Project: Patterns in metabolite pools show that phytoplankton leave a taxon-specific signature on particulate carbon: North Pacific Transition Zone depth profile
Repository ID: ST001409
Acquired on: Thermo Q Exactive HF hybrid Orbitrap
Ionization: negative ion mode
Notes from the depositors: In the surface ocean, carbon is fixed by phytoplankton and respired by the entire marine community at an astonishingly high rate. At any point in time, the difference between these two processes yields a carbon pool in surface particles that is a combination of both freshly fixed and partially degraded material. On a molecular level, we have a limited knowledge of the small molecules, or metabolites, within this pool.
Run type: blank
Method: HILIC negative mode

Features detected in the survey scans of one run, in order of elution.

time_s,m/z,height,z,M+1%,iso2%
486,120.056,2.4e5,-,-,-
486,205.832,1.9e5,-,-,-
487,130.930,1.1e5,-,-,-
488,61.017,2.5e5,-,-,-
488,140.071,1.4e5,-,-,-
488,143.034,1.2e5,-,-,-
489,328.906,1.8e5,-,-,-
489,173.045,1.0e5,-,-,-
490,345.131,3.9e5,-,-,-
490,227.549,2.3e5,-,-,-
490,129.038,1.0e5,-,-,-
491,60.957,3.8e5,-,-,-
491,60.974,2.2e5,-,-,-
491,250.037,1.3e5,-,-,-
491,129.055,1.2e5,-,-,-
491,158.911,1.1e5,-,-,-
491,117.018,9.3e4,-,-,-
493,242.078,1.6e5,-,-,-
493,157.015,1.2e5,-,-,-
493,131.036,2.3e5,-,-,-
493,171.067,2.2e5,-,-,-
493,125.899,2.2e5,-,-,-
493,61.010,2.1e5,-,-,-
493,123.055,1.9e5,-,-,-
493,186.078,1.7e5,-,-,-
493,256.237,1.3e5,-,-,-
495,146.045,1.8e5,-,-,-
495,213.073,9.8e4,-,-,-
496,355.099,1.4e5,-,-,-
496,80.011,1.3e5,-,-,-
497,151.039,8.7e4,-,-,-
498,381.204,8.2e4,-,-,-
499,145.051,4.4e5,-,-,-
499,92.024,2.9e5,-,-,-
499,157.051,2.5e5,-,-,-
499,134.035,2.0e5,-,-,-
499,136.051,1.3e5,-,-,-
500,170.996,4.6e5,-,-,-
500,346.873,4.1e5,-,-,-
500,214.833,3.6e5,-,-,-
500,348.870,2.6e5,-,-,-
500,562.875,1.9e5,-,-,-
500,216.830,1.6e5,-,-,-
500,87.019,1.1e5,-,-,-
502,100.039,9.5e4,-,-,-
503,361.131,2.7e5,-,-,-
503,172.024,1.8e5,-,-,-
504,133.015,2.5e5,-,-,-
504,61.008,2.1e5,-,-,-
504,160.097,1.5e5,-,-,-
504,102.055,1.5e5,-,-,-
504,129.038,1.4e5,-,-,-
506,125.899,3.3e5,-,-,-
506,60.974,2.1e5,-,-,-
506,171.138,1.1e5,-,-,-
507,283.130,4.4e5,-,-,-
507,203.834,1.2e5,-,-,-
507,79.956,1.2e5,-,-,-
508,95.979,1.4e5,-,-,-
509,60.979,2.0e5,-,-,-
509,135.029,1.9e5,-,-,-
509,239.140,1.8e5,-,-,-
509,76.969,1.4e5,-,-,-
509,140.071,1.3e5,-,-,-
510,108.995,2.2e5,-,-,-
510,173.045,9.2e4,-,-,-
511,284.268,1.2e5,-,-,-
511,213.073,1.2e5,-,-,-
512,107.933,2.7e5,-,-,-
512,175.061,2.3e5,-,-,-
512,98.024,2.0e5,-,-,-
512,111.055,1.1e5,-,-,-
512,61.027,4.0e5,-,-,-
512,100.985,2.1e5,-,-,-
512,143.071,8.6e4,-,-,-
513,61.002,4.4e5,-,-,-
513,164.035,1.4e5,-,-,-
514,355.099,1.0e5,-,-,-
514,114.019,9.2e4,-,-,-
515,121.051,3.0e5,-,-,-
515,120.056,2.7e5,-,-,-
515,82.029,2.3e5,-,-,-
515,157.051,2.1e5,-,-,-
515,60.974,2.1e5,-,-,-
515,124.051,1.9e5,-,-,-
515,123.055,1.9e5,-,-,-
515,71.013,1.7e5,-,-,-
515,137.035,1.3e5,-,-,-
515,143.034,1.2e5,-,-,-
516,105.045,2.0e5,-,-,-
516,61.009,1.8e5,-,-,-
516,80.011,1.4e5,-,-,-
516,250.037,1.1e5,-,-,-
517,270.739,1.0e5,-,-,-
517,130.930,9.6e4,-,-,-
518,61.017,3.9e5,-,-,-
518,116.071,2.0e5,-,-,-
518,109.005,1.4e5,-,-,-
518,178.087,1.1e5,-,-,-
519,129.091,1.7e5,-,-,-
520,138.019,1.7e5,-,-,-
520,253.093,2.2e5,-,-,-
520,165.019,1.2e5,-,-,-
521,256.785,4.5e5,-,-,-
521,124.121,2.3e5,-,-,-
521,167.053,1.2e5,-,-,-
522,260.781,4.3e5,-,-,-
522,268.740,2.1e5,-,-,-
522,333.020,1.6e5,-,-,-
522,100.960,1.3e5,-,-,-
524,256.086,2.6e5,-,-,-
525,91.029,4.6e5,-,-,-
525,82.040,3.3e5,-,-,-
525,313.696,3.2e5,-,-,-
525,335.018,2.0e5,-,-,-
525,99.019,1.9e5,-,-,-
525,130.040,7.4e4,-,-,-
526,149.045,1.3e5,-,-,-
526,138.022,1.1e5,-,-,-
527,148.051,2.2e5,-,-,-
527,101.035,1.9e5,-,-,-
527,88.003,1.3e5,-,-,-
527,393.913,1.2e5,-,-,-
528,61.009,2.1e5,-,-,-
528,196.065,1.4e5,-,-,-
528,171.138,1.0e5,-,-,-
529,315.694,1.1e5,-,-,-
529,71.013,1.3e5,-,-,-
530,227.549,1.9e5,-,-,-
531,394.818,3.2e5,-,-,-
531,178.844,2.5e5,-,-,-
532,298.687,2.9e5,-,-,-
533,223.894,2.6e5,-,-,-
533,300.684,1.6e5,-,-,-
533,175.871,1.6e5,-,-,-
533,98.024,1.1e5,-,-,-
534,219.898,2.5e5,-,-,-
534,178.893,1.4e5,-,-,-
534,284.268,9.6e4,-,-,-
538,180.842,2.6e5,-,-,-
538,82.029,2.0e5,-,-,-
538,148.051,1.5e5,-,-,-
538,130.040,1.1e5,-,-,-
539,143.920,2.0e5,-,-,-
539,152.995,1.6e5,-,-,-
539,61.010,1.3e5,-,-,-
539,129.055,8.4e4,-,-,-
540,61.017,4.4e5,-,-,-
541,144.921,1.4e5,-,-,-
541,140.071,1.3e5,-,-,-
542,177.869,2.7e5,-,-,-
542,157.015,1.3e5,-,-,-
543,171.139,1.3e5,-,-,-
544,226.761,4.7e5,-,-,-
544,375.606,1.6e5,-,-,-
544,275.907,1.5e5,-,-,-
544,141.922,1.5e5,-,-,-
544,300.684,1.4e5,-,-,-
545,115.039,1.9e5,-,-,-
545,176.895,1.5e5,-,-,-
546,227.548,2.3e5,-,-,-
546,61.009,2.0e5,-,-,-
546,205.901,9.5e4,-,-,-
547,162.840,4.2e5,-,-,-
547,96.959,4.2e5,-,-,-
547,276.821,1.1e5,-,-,-
547,226.054,1.1e5,-,-,-
548,68.013,4.7e5,-,-,-
548,92.024,4.6e5,-,-,-
548,96.911,4.2e5,-,-,-
548,151.025,3.5e5,-,-,-
548,82.029,3.1e5,-,-,-
548,148.051,2.8e5,-,-,-
548,94.913,2.7e5,-,-,-
548,171.067,2.2e5,-,-,-
548,131.036,2.2e5,-,-,-
548,124.051,2.0e5,-,-,-
548,107.024,1.9e5,-,-,-
548,150.067,1.6e5,-,-,-
549,221.896,3.8e5,-,-,-
549,82.040,3.0e5,-,-,-
549,114.055,2.1e5,-,-,-
549,86.024,1.9e5,-,-,-
549,61.027,3.3e5,-,-,-
552,315.694,1.5e5,-,-,-
553,282.085,1.7e5,-,-,-
554,307.678,3.3e5,-,-,-
554,227.545,2.5e5,-,-,-
554,309.700,1.5e5,-,-,-
554,80.011,1.1e5,-,-,-
555,311.698,3.3e5,-,-,-
555,266.741,2.3e5,-,-,-
556,256.785,3.6e5,-,-,-
556,61.036,3.3e5,-,-,-
556,76.969,1.5e5,-,-,-
556,130.040,1.3e5,-,-,-
557,88.003,2.0e5,-,-,-
557,129.055,1.2e5,-,-,-
558,60.957,3.6e5,-,-,-
558,227.547,2.1e5,-,-,-
559,260.781,3.9e5,-,-,-
559,205.867,1.0e5,-,-,-
559,339.905,4.4e5,-,-,-
559,481.753,1.5e5,-,-,-
559,100.960,1.2e5,-,-,-
560,165.019,2.9e5,-,-,-
560,124.051,1.3e5,-,-,-
560,213.073,1.2e5,-,-,-
561,61.018,4.3e5,-,-,-
561,61.009,1.9e5,-,-,-
561,95.979,1.3e5,-,-,-
562,136.051,2.3e5,-,-,-
562,61.998,2.0e5,-,-,-
562,129.091,1.6e5,-,-,-
562,101.035,1.4e5,-,-,-
562,269.961,1.3e5,-,-,-
562,169.098,8.2e4,-,-,-
563,90.970,3.3e5,-,-,-
563,61.004,2.5e5,-,-,-
563,105.935,1.8e5,-,-,-
563,206.047,1.5e5,-,-,-
563,157.015,1.4e5,-,-,-
563,203.869,1.3e5,-,-,-
564,108.995,1.1e5,-,-,-
565,216.831,1.8e5,-,-,-
566,214.833,4.2e5,-,-,-
566,259.732,2.1e5,-,-,-
566,257.734,2.0e5,-,-,-
566,111.019,1.0e5,-,-,-
566,102.055,7.9e4,-,-,-
567,212.835,3.0e5,-,-,-
567,377.143,2.0e5,-,-,-
567,129.055,1.4e5,-,-,-
567,116.928,1.1e5,-,-,-
567,256.237,9.6e4,-,-,-
568,223.798,3.0e5,-,-,-
568,127.896,2.8e5,-,-,-
568,171.139,1.3e5,-,-,-
568,61.027,3.2e5,-,-,-
569,61.003,4.6e5,-,-,-
569,180.812,2.8e5,-,-,-
569,60.957,2.5e5,-,-,-
569,221.801,1.7e5,-,-,-
570,213.784,4.3e5,-,-,-
570,176.817,3.6e5,-,-,-
570,215.781,2.4e5,-,-,-
570,103.998,1.6e5,-,-,-
570,225.796,1.6e5,-,-,-
571,120.056,2.6e5,-,-,-
571,105.045,2.5e5,-,-,-
571,157.051,2.2e5,-,-,-
571,118.040,2.0e5,-,-,-
571,217.779,1.6e5,-,-,-
571,150.067,1.5e5,-,-,-
571,96.911,1.4e5,-,-,-
571,224.013,1.4e5,-,-,-
571,128.034,9.3e4,-,-,-
571,95.979,8.7e4,-,-,-
572,253.093,2.0e5,-,-,-
572,211.786,1.7e5,-,-,-
572,226.054,9.2e4,-,-,-
573,107.043,1.6e5,-,-,-
574,173.828,1.8e5,-,-,-
575,82.029,2.4e5,-,-,-
575,82.040,2.1e5,-,-,-
575,134.035,1.9e5,-,-,-
575,124.051,1.7e5,-,-,-
575,110.035,1.5e5,-,-,-
575,98.024,1.4e5,-,-,-
575,147.029,1.1e5,-,-,-
576,145.051,3.4e5,-,-,-
576,215.033,2.7e5,-,-,-
576,291.067,1.3e5,-,-,-
577,289.070,3.0e5,-,-,-
577,227.544,1.6e5,-,-,-
577,199.805,1.7e5,-,-,-
577,140.071,1.4e5,-,-,-
577,187.061,8.1e4,-,-,-
578,326.008,3.1e5,-,-,-
578,237.125,1.8e5,-,-,-
578,61.009,1.7e5,-,-,-
578,246.088,1.6e5,-,-,-
578,306.014,1.3e5,-,-,-
578,173.045,9.2e4,-,-,-
578,161.045,8.9e4,-,-,-
579,324.009,3.0e5,-,-,-
579,292.005,9.1e4,-,-,-
581,135.029,1.6e5,-,-,-
581,165.040,1.4e5,-,-,-
581,226.072,8.4e4,-,-,-
582,282.057,1.8e5,-,-,-
582,169.098,1.6e5,-,-,-
582,136.891,1.4e5,-,-,-
582,179.035,1.3e5,-,-,-
582,417.181,1.2e5,-,-,-
582,182.082,1.1e5,-,-,-
582,130.956,1.0e5,-,-,-
582,151.039,9.6e4,-,-,-
582,117.018,8.9e4,-,-,-
583,150.055,3.6e5,-,-,-
583,304.017,1.9e5,-,-,-
583,89.023,1.7e5,-,-,-
583,166.036,1.6e5,-,-,-
583,200.093,1.5e5,-,-,-
583,180.066,1.2e5,-,-,-
583,135.044,9.1e4,-,-,-
584,136.877,1.5e5,-,-,-
584,138.875,1.4e5,-,-,-
585,171.066,1.7e5,-,-,-
585,98.024,9.5e4,-,-,-
585,215.056,9.0e4,-,-,-
585,74.961,8.4e4,-,-,-
586,247.061,2.6e5,-,-,-
586,176.843,8.3e4,-,-,-
586,124.006,1.4e5,-,-,-
586,78.958,1.0e5,-,-,-
587,170.996,2.9e5,-,-,-
587,208.935,2.3e5,-,-,-
587,162.842,1.7e5,-,-,-
587,210.932,1.2e5,-,-,-
587,197.068,7.7e4,-,-,-
587,131.998,7.3e4,-,-,-
588,108.937,7.8e4,-,-,-
588,171.138,7.1e4,-,-,-
589,152.995,4.7e5,-,-,-
589,132.945,1.0e5,-,-,-
590,60.870,3.2e5,-,-,-
590,154.994,2.5e5,-,-,-
590,249.058,9.3e4,-,-,-
590,118.903,6.3e4,-,-,-
591,61.027,1.8e5,-,-,-
591,138.019,9.1e4,-,-,-
592,61.010,8.7e4,-,-,-
592,71.013,8.4e4,-,-,-
593,112.998,7.7e4,-,-,-
594,164.839,4.7e5,-,-,-
594,138.859,2.5e5,-,-,-
594,96.921,1.7e5,-,-,-
594,286.912,1.2e5,-,-,-
594,156.990,1.0e5,-,-,-
594,269.115,7.3e4,-,-,-
594,132.056,4.6e5,-,-,-
594,109.040,3.8e5,-,-,-
594,145.051,3.4e5,-,-,-
594,91.029,2.0e5,-,-,-
594,134.035,1.6e5,-,-,-
594,136.051,1.5e5,-,-,-
594,121.051,1.4e5,-,-,-
594,68.013,1.3e5,-,-,-
594,107.024,1.2e5,-,-,-
594,150.067,1.1e5,-,-,-
594,147.067,9.5e4,-,-,-
594,110.035,7.9e4,-,-,-
594,96.951,6.0e4,-,-,-
595,79.956,6.9e4,-,-,-
595,206.983,4.9e4,-,-,-
596,127.050,2.6e5,-,-,-
596,157.005,5.9e4,-,-,-
597,294.066,5.4e4,-,-,-
598,163.062,1.5e5,-,-,-
598,133.051,1.4e5,-,-,-
598,98.024,1.1e5,-,-,-
598,175.062,8.9e4,-,-,-
598,82.040,8.6e4,-,-,-
598,125.035,7.1e4,-,-,-
598,121.040,6.3e4,-,-,-
599,60.980,1.1e5,-,-,-
599,156.001,4.5e4,-,-,-
600,60.870,2.7e5,-,-,-
600,61.027,1.3e5,-,-,-
600,123.055,6.7e4,-,-,-
601,134.894,3.8e5,-,-,-
601,131.036,2.0e5,-,-,-
601,130.040,1.9e5,-,-,-
601,120.056,1.5e5,-,-,-
601,122.035,1.4e5,-,-,-
601,148.051,1.3e5,-,-,-
601,118.040,1.3e5,-,-,-
601,159.067,1.1e5,-,-,-
601,105.045,9.2e4,-,-,-
601,162.067,7.1e4,-,-,-
601,93.008,7.0e4,-,-,-
601,173.045,6.3e4,-,-,-
601,137.035,4.7e4,-,-,-
602,156.997,2.3e5,-,-,-
602,187.097,1.7e5,-,-,-
602,96.921,1.2e5,-,-,-
602,196.801,1.0e5,-,-,-
602,249.971,6.6e4,-,-,-
603,61.001,3.8e5,-,-,-
603,144.869,2.1e5,-,-,-
603,156.005,1.8e5,-,-,-
604,200.093,3.5e5,1,14,-
604,182.082,2.6e5,-,-,-
604,65.013,8.6e4,-,-,-
604,137.940,6.4e4,-,-,-
604,187.062,5.4e4,-,-,-
604,151.039,5.2e4,-,-,-
605,226.072,1.8e5,-,-,-
605,168.066,1.2e5,-,-,-
